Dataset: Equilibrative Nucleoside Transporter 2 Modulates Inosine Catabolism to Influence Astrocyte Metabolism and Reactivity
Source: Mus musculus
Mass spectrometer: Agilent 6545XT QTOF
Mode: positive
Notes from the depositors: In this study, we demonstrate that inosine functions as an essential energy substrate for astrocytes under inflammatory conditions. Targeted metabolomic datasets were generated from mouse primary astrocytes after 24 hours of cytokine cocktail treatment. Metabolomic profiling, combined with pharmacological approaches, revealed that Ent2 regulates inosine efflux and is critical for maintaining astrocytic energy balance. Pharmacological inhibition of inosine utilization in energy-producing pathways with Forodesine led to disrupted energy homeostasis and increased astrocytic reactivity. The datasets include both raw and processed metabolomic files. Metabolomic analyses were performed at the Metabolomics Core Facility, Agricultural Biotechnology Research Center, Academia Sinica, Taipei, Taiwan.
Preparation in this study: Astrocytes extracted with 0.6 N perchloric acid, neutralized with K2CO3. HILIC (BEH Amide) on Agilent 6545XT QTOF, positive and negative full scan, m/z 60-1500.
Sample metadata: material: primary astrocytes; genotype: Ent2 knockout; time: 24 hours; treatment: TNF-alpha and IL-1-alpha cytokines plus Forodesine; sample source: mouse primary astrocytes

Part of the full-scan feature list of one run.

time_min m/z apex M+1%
15.11 184.920 2.5e2 -
15.13 126.021 3.4e2 -
15.13 288.288 2.9e2 -
15.13 94.930 2.3e2 -
15.17 125.071 3.3e2 -
15.17 91.054 3.2e2 -
15.18 102.968 3.1e2 -
15.19 399.346 2.9e2 -
15.19 124.076 2.9e2 -
15.22 109.101 3.5e2 -
15.22 234.917 3.1e2 -
15.22 117.110 2.4e2 -
15.23 82.065 3.5e2 -
15.24 174.160 3.6e2 -
15.24 81.913 3.4e2 -
15.24 77.038 2.8e2 -
15.26 393.285 3.0e2 -
15.27 146.926 3.2e2 -
15.29 372.829 3.4e2 -
15.30 101.060 3.7e2 -
15.30 139.094 2.7e2 -
15.31 125.025 4.2e2 -
15.32 421.328 2.5e2 -
15.33 234.917 3.1e2 -
15.34 81.913 3.4e2 -
15.35 152.070 4.5e2 -
15.35 99.977 3.3e2 -
15.37 124.086 4.2e2 -
15.37 162.899 4.1e2 -
15.38 109.101 3.9e2 -
15.39 125.071 3.8e2 -
15.39 169.085 3.5e2 -
15.39 99.972 3.6e2 -
15.41 82.065 3.7e2 -
15.42 263.145 3.5e2 -
15.42 126.021 3.0e2 -
15.43 78.956 3.3e2 -
15.43 102.969 2.8e2 -
15.44 99.044 4.2e2 -
15.44 93.070 3.0e2 -
15.44 112.095 3.2e2 -
15.44 55.054 3.0e2 -
15.47 393.286 2.7e2 -
15.49 99.973 3.5e2 -
15.50 225.131 2.7e2 -
15.54 110.071 4.9e2 -
15.55 427.377 3.8e2 -
15.55 77.038 3.4e2 -
15.56 122.096 3.1e2 -
15.57 78.956 2.7e2 -
15.59 96.080 3.9e2 -
15.59 93.070 2.8e2 -
15.59 149.024 4.3e2 -
15.61 237.196 4.9e2 -
15.64 70.066 2.5e2 -
15.64 372.830 2.8e2 -
15.65 263.145 3.7e2 -
15.67 139.095 3.4e2 -
15.69 104.071 3.5e2 -
15.69 99.972 4.3e2 -
15.70 124.076 4.0e2 -
15.72 122.096 2.9e2 -
15.73 152.070 3.7e2 -
15.73 142.142 2.5e2 -
15.74 70.065 2.8e2 -
15.76 93.070 3.2e2 -
15.76 174.161 2.3e2 -
15.78 77.038 3.3e2 -
15.78 99.977 3.6e2 -
15.78 96.080 3.4e2 -
15.78 82.914 2.9e2 -
15.80 115.076 4.0e2 -
15.81 162.899 3.2e2 -
15.83 393.285 3.1e2 -
15.86 78.956 3.0e2 -
15.88 81.913 3.6e2 -
15.91 372.829 3.1e2 -
15.93 153.091 2.7e2 -
15.94 99.977 4.3e2 -
15.95 195.138 2.3e2 -
